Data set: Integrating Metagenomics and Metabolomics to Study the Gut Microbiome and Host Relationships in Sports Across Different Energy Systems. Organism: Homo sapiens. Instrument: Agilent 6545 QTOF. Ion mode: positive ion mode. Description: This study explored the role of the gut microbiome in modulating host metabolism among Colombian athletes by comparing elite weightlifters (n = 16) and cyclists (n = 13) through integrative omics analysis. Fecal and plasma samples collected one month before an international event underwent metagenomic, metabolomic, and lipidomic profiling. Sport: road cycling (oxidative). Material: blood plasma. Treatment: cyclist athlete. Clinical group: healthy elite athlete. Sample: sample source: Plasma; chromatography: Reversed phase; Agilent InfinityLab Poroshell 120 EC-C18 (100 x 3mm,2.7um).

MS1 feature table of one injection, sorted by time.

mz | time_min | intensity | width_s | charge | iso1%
316.211 | 3.30 | 1.4e3 | 13 | - | -
287.101 | 3.33 | 6.9e3 | 4 | - | -
136.076 | 3.33 | 3.0e3 | 4 | - | -
303.074 | 3.33 | 2.2e3 | 5 | - | -
265.118 | 3.33 | 1.7e3 | 4 | - | -
129.066 | 3.33 | 1.3e3 | 5 | - | -
119.049 | 3.33 | 1.1e3 | 20 | - | -
327.201 | 3.38 | 1.3e3 | 8 | - | -
340.260 | 3.46 | 1.8e3 | 7 | - | -
97.953 | 3.51 | 1.3e3 | 12 | - | -
114.128 | 3.56 | 3.4e3 | 4 | - | -
174.185 | 3.56 | 1.7e3 | 19 | - | -
73.938 | 3.58 | 1.3e3 | 27 | - | -
128.950 | 3.59 | 1.3e3 | 4 | - | -
599.391 | 3.59 | 1.1e3 | 5 | - | -
146.060 | 3.61 | 1.8e3 | 5 | - | -
102.013 | 3.61 | 1.1e3 | 25 | - | -
72.946 | 3.64 | 2.8e3 | 251 | - | -
371.228 | 3.66 | 2.5e3 | 5 | - | -
280.154 | 3.68 | 4.2e3 | 4 | - | -
685.392 | 3.68 | 1.5e3 | 6 | 1 | 70
101.941 | 3.73 | 1.3e3 | 9 | - | -
100.957 | 3.74 | 1.3e3 | 32 | - | -
116.972 | 3.76 | 1.3e3 | 15 | - | -
347.017 | 3.79 | 2.0e3 | 7 | - | -
165.055 | 3.79 | 1.3e3 | 18 | - | -
118.097 | 3.79 | 1.3e3 | 24 | - | -
163.007 | 3.81 | 1.4e3 | 4 | - | -
201.160 | 3.81 | 1.2e3 | 4 | - | -
123.117 | 3.81 | 1.2e3 | 14 | - | -
599.390 | 3.83 | 2.9e3 | 6 | 1 | 40
102.092 | 3.83 | 2.5e3 | 6 | - | -
70.942 | 3.84 | 2.2e3 | 9 | - | -
88.951 | 3.84 | 1.9e3 | 7 | - | -
222.113 | 3.84 | 1.8e3 | 5 | - | -
173.108 | 3.86 | 1.5e3 | 18 | - | -
432.281 | 3.91 | 3.3e3 | 6 | 1 | 16
211.144 | 3.92 | 2.5e3 | 4 | - | -
212.119 | 3.92 | 1.2e3 | 6 | - | -
416.228 | 3.92 | 1.1e3 | 7 | - | -
